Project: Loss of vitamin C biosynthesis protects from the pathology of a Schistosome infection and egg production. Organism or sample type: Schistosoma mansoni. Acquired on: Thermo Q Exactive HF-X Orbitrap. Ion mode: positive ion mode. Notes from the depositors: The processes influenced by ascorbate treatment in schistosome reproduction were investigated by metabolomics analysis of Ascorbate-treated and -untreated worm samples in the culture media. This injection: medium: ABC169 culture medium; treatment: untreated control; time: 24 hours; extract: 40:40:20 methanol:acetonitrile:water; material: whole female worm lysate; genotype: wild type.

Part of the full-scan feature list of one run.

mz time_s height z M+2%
206.057 83 4.2e5 - -
655.333 83 3.3e5 - -
288.179 83 1.9e5 - -
171.112 84 2.5e6 - -
243.206 84 1.5e6 - -
74.060 84 1.5e6 - -
70.065 84 3.3e5 - -
125.059 84 2.7e5 - -
72.081 84 2.0e5 - -
95.060 85 1.2e6 - -
166.047 85 4.5e5 - -
140.068 85 3.9e5 - -
471.305 85 3.8e5 - -
194.117 85 2.9e5 - -
432.278 85 2.4e5 - -
129.066 85 1.9e5 - -
212.200 85 1.8e5 - -
165.051 87 2.9e5 - -
134.117 89 2.4e6 - -
118.065 89 1.0e6 - -
198.087 89 3.4e5 - -
166.072 89 2.4e5 - -
166.102 89 1.9e5 - -
368.167 89 1.5e5 - -
173.092 89 1.1e5 - -
204.123 90 4.9e5 - -
838.629 91 2.7e6 1 -
759.571 91 1.9e6 - -
663.451 91 1.8e6 1 -
789.618 91 1.6e6 - -
506.190 91 1.4e6 1 -
762.589 91 1.3e6 1 -
734.567 91 1.2e6 - -
733.555 91 1.2e6 - -
862.629 91 1.0e6 - -
860.614 91 1.0e6 - -
746.603 91 9.4e5 - -
627.533 91 8.8e5 - -
744.587 91 8.7e5 - -
858.597 91 7.8e5 - -
840.573 91 7.2e5 - -
859.603 91 7.1e5 - -
772.618 91 6.7e5 - -
864.646 91 6.5e5 - -
554.440 91 5.9e5 - -
768.552 91 5.9e5 1 -
341.149 91 5.3e5 - -
768.589 91 4.9e5 1 -
797.586 91 4.8e5 - -
774.599 91 4.6e5 - -
822.599 91 4.6e5 - -
820.523 91 4.4e5 1 -
805.554 91 4.3e5 - -
796.617 91 4.2e5 - -
718.572 91 3.9e5 - -
792.588 91 3.8e5 - -
125.107 91 3.3e5 - -
86.950 91 3.3e5 - -
781.619 91 3.2e5 - -
757.619 91 3.1e5 - -
724.526 91 2.9e5 - -
794.604 91 2.9e5 1 -
756.552 91 2.9e5 - -
771.608 91 2.8e5 - -
432.248 91 2.6e5 - -
846.539 91 2.5e5 - -
90.065 91 2.4e5 - -
304.299 91 2.1e5 - -
331.130 91 2.1e5 - -
606.447 91 1.9e5 - -
426.138 91 1.6e5 - -
268.103 92 7.0e5 - -
162.076 92 5.5e5 - -
223.063 92 1.8e5 - -
220.117 93 1.6e6 - -
136.061 93 1.1e6 - -
462.145 93 5.5e5 - -
445.119 93 4.6e5 - -
262.164 93 1.4e5 - -
253.118 93 1.2e5 - -
441.130 93 1.2e5 - -
132.065 93 7.6e4 - -
305.123 94 9.9e5 1 -
536.164 94 1.3e5 - -
146.081 95 3.8e5 - -
420.200 97 1.3e5 - -
166.090 98 1.1e6 - -
166.079 98 2.5e5 - -
865.650 98 1.9e5 - -
392.287 98 1.6e5 - -
369.181 98 1.4e5 - -
79.053 98 8.6e4 - -
166.083 99 9.5e5 - -
445.232 99 5.7e5 1 -
318.217 99 2.4e5 - -
132.080 99 1.9e5 - -
136.021 99 1.8e5 - -
206.057 99 1.7e5 - -
244.153 99 1.7e5 - -
237.123 99 1.4e5 - -
274.164 99 1.4e5 - -
166.082 100 1.0e6 - -
118.065 100 8.2e5 - -
353.116 100 7.8e5 - -
250.050 100 6.2e5 - -
166.127 100 5.4e5 - -
815.633 100 3.5e5 - -
272.185 100 2.0e5 - -
403.173 100 1.6e5 - -
154.086 100 1.3e5 - -
246.169 100 1.3e5 - -
182.029 100 1.2e5 - -
432.237 100 1.2e5 - -
106.073 100 1.2e5 - -
268.126 100 1.0e5 - -
77.809 100 9.5e4 - -
116.070 101 2.2e6 - -
183.091 101 6.4e5 - -
402.178 101 1.9e5 - -
166.097 101 1.8e5 - -
104.107 102 8.4e5 - -
126.091 102 8.4e5 - -
119.085 102 2.1e5 - -
187.126 102 2.0e5 - -
118.075 102 2.0e5 - -
192.159 102 1.9e5 - -
140.068 105 2.0e6 - -
445.118 105 5.3e5 1 -
429.087 105 2.0e5 - -
354.119 105 1.8e5 - -
176.139 107 6.7e5 - -
118.079 107 2.5e5 - -
144.982 108 1.7e6 - -
355.062 108 2.9e5 - -
195.087 108 2.4e5 - -
180.065 108 2.0e5 - -
136.039 109 2.0e5 - -
637.303 110 2.0e6 - -
234.076 110 7.8e5 - -
198.052 110 7.7e5 - -
848.555 110 3.9e5 - -
81.070 110 3.8e5 - -
158.040 110 3.4e5 - -
141.110 110 3.1e5 - -
123.058 110 2.9e5 - -
203.183 110 2.4e5 - -
215.102 110 2.1e5 - -
100.112 110 1.2e5 - -
804.549 111 8.2e5 1 -
166.090 111 7.1e5 - -
128.109 111 4.4e5 - -
820.523 111 3.9e5 - -
546.351 111 1.8e5 - -
106.065 111 1.6e5 - -
158.153 111 1.3e5 - -
181.025 113 1.9e6 - -
219.133 113 6.4e5 - -
831.569 113 4.9e5 - -
128.079 113 3.5e5 - -
101.059 113 2.5e5 - -
763.593 113 2.4e5 - -
844.524 113 1.8e5 - -
766.534 113 1.5e5 - -
257.146 114 1.9e6 - -
189.123 114 5.8e5 - -
540.424 114 4.3e5 - -
83.061 114 3.9e5 - -
128.133 114 3.8e5 - -
300.470 114 3.4e5 - -
77.877 114 1.7e5 - -
427.279 114 1.6e5 - -
371.100 115 4.7e5 - -
388.195 115 3.1e5 - -
757.620 115 2.0e5 - -
755.538 115 1.6e5 - -
860.614 116 8.2e5 - -
124.039 116 1.7e5 - -
838.629 117 1.8e6 - -
832.582 117 1.5e6 - -
254.174 117 5.4e5 - -
233.149 117 5.2e5 - -
128.080 117 4.8e5 - -
102.055 117 3.8e5 - -
205.118 117 3.8e5 - -
117.749 117 3.6e5 - -
118.425 117 3.4e5 - -
175.108 117 2.2e5 - -
721.584 117 1.9e5 - -
835.602 118 1.8e6 - -
785.585 118 1.0e6 - -
550.385 118 7.2e5 1 -
522.354 118 6.5e5 1 -
225.387 118 5.8e5 - -
482.323 118 2.2e5 - -
285.123 118 2.0e5 - -
77.865 118 1.6e5 - -
858.598 119 7.1e5 1 -
706.536 119 7.0e5 - -
163.122 119 4.9e5 - -
703.573 119 3.4e5 - -
766.572 119 2.9e5 - -
166.082 120 7.7e5 - -
525.373 120 7.2e5 - -
502.373 120 2.3e5 - -
77.808 120 2.2e5 - -
83.049 120 1.9e5 - -
784.579 122 2.3e6 - -
812.608 122 1.7e6 1 -
833.586 122 1.1e6 - -
781.555 122 8.2e5 - -
122.081 122 7.8e5 - -
214.090 122 7.3e5 - -
794.567 122 4.7e5 - -
203.138 122 4.4e5 - -
100.075 122 4.4e5 - -
166.126 122 4.0e5 - -
497.342 122 3.8e5 - -
815.632 122 3.6e5 - -
85.065 122 3.0e5 - -
103.955 122 2.6e5 - -
300.200 122 2.5e5 - -
117.034 122 2.1e5 - -
388.253 122 2.0e5 - -
792.588 122 1.6e5 - -
130.159 123 1.0e6 - -
239.105 123 9.0e5 - -
195.122 123 7.9e5 - -
122.096 123 6.0e5 - -
329.173 123 5.9e5 - -
225.389 123 5.5e5 - -
160.133 123 4.8e5 - -
146.117 123 4.0e5 - -
179.081 123 3.5e5 - -
138.091 123 3.5e5 - -
158.117 123 3.3e5 - -
166.097 123 3.1e5 - -
72.081 123 2.5e5 - -
76.039 123 2.5e5 - -
219.173 123 2.4e5 - -
112.075 123 2.3e5 - -
170.128 123 1.8e5 - -
886.630 123 1.8e5 - -
289.292 124 6.7e5 - -
156.138 124 4.8e5 - -
745.591 124 3.8e5 - -
168.065 124 3.8e5 - -
772.582 124 3.3e5 - -
865.649 124 3.3e5 - -
199.180 124 3.0e5 - -
123.116 124 2.7e5 - -
725.529 124 2.2e5 - -
171.150 124 1.7e5 - -
192.138 124 1.6e5 - -
344.227 125 2.8e5 - -
93.057 125 2.3e5 - -
251.149 125 2.2e5 - -
120.090 126 9.2e5 - -
243.182 126 6.0e5 - -
222.052 126 5.5e5 - -
128.110 126 4.0e5 - -
223.107 126 3.4e5 - -
136.075 126 2.9e5 - -
158.040 126 2.4e5 - -
133.105 126 2.2e5 - -
119.085 126 2.1e5 - -
86.096 127 2.5e6 1 -
102.091 127 2.2e6 - -
127.123 127 1.7e6 - -
213.098 127 8.8e5 - -
746.567 127 6.2e5 1 -
797.586 127 6.0e5 - -
861.617 127 5.8e5 - -
116.107 127 5.6e5 - -
112.087 127 5.4e5 - -
273.120 127 4.1e5 - -
856.581 127 4.0e5 - -
899.645 127 3.9e5 1 -
820.583 127 3.1e5 - -
877.662 127 2.7e5 - -
256.175 127 2.5e5 - -
119.152 127 2.3e5 - -
317.323 127 1.8e5 - -
732.551 128 2.5e6 1 -
787.601 128 2.4e6 - -
780.551 128 1.4e6 - -
172.133 128 1.2e6 - -
839.633 128 1.1e6 - -
862.630 128 9.4e5 1 -
744.589 128 8.8e5 - -
814.630 128 5.9e5 - -
768.588 128 5.5e5 - -
206.138 128 5.1e5 - -
770.604 128 4.9e5 - -
174.148 128 4.8e5 - -
754.536 128 4.5e5 1 -
774.598 128 4.5e5 - -
794.603 128 4.3e5 - -
274.273 128 3.7e5 - -
86.950 128 3.1e5 - -
367.165 128 3.1e5 - -
159.112 128 1.8e5 - -
184.169 130 1.3e6 - -
90.091 130 5.8e5 - -
130.050 130 2.7e5 - -
89.079 130 1.9e5 - -
730.537 130 1.7e5 - -
376.258 130 1.6e5 - -
118.063 131 1.4e6 - -
790.621 131 3.8e5 - -
168.122 131 3.3e5 - -
150.054 131 3.2e5 - -
766.536 131 2.5e5 - -
526.375 131 1.6e5 - -
74.060 132 2.1e6 - -
796.583 132 7.8e5 - -
768.551 132 6.6e5 1 -
239.148 132 2.6e5 - -
792.551 132 2.5e5 - -
798.539 132 2.1e5 - -
79.990 133 2.5e6 - -
105.042 133 1.5e6 - -
253.117 133 5.7e5 - -
114.066 133 4.5e5 - -
416.226 133 3.9e5 - -
354.284 133 3.5e5 - -
756.551 133 3.4e5 - -
117.102 133 3.3e5 - -
369.383 133 1.7e5 - -
370.294 133 1.6e5 - -
512.415 133 1.5e5 - -
151.096 134 6.6e5 - -
162.112 134 4.6e5 - -
173.078 134 2.2e5 - -
124.039 134 2.1e5 - -
771.607 134 2.0e5 - -
460.148 134 1.6e5 - -
98.060 134 1.6e5 - -
98.096 134 1.4e5 - -
229.154 134 1.3e5 - -
118.096 135 8.9e5 - -
724.525 135 4.7e5 - -
195.087 135 2.1e5 - -
654.330 135 2.0e5 - -
106.065 135 1.4e5 - -
118.083 137 2.3e6 - -
90.055 137 2.1e6 - -
769.591 137 2.3e5 - -
388.196 137 1.8e5 - -
111.091 137 1.5e5 - -
444.222 137 1.0e5 - -
130.050 139 1.7e5 - -
650.438 139 1.1e5 - -
707.539 140 3.6e5 - -
118.079 141 8.3e5 - -
219.174 141 5.7e5 - -
108.057 141 4.2e5 - -
221.034 141 3.3e5 - -
822.598 141 3.0e5 - -
166.090 141 2.8e5 - -
502.372 141 2.6e5 - -
798.541 141 2.0e5 - -
141.071 141 1.8e5 - -
123.046 141 1.8e5 - -
536.164 141 1.6e5 - -
172.152 141 1.1e5 - -
107.085 141 1.0e5 - -
118.110 142 2.6e6 - -
127.123 142 2.4e6 - -
167.089 142 2.1e6 - -
192.159 142 7.2e5 - -
720.551 142 3.1e5 - -
70.065 142 2.5e5 - -
231.142 142 2.2e5 - -
146.081 142 2.2e5 - -
288.252 142 2.0e5 - -
485.357 142 2.0e5 - -
243.684 142 1.9e5 - -
81.070 142 1.8e5 - -
785.650 142 1.7e5 - -
766.571 142 1.7e5 - -
744.551 142 1.6e5 - -
556.441 142 1.4e5 - -
124.039 142 1.2e5 - -
496.420 142 1.0e5 - -
526.430 142 1.0e5 - -
74.096 143 2.6e6 - -
79.990 143 1.8e6 - -
118.097 143 6.4e5 - -
118.075 143 5.5e5 - -
165.113 143 4.1e5 - -
235.912 143 3.3e5 - -
100.112 143 2.4e5 - -
767.541 143 2.1e5 - -
93.057 143 1.8e5 - -
796.617 143 1.6e5 - -
223.107 143 1.3e5 - -
176.139 143 1.0e5 - -
118.063 144 2.0e6 - -
554.440 144 2.2e5 - -
314.324 144 1.7e5 - -
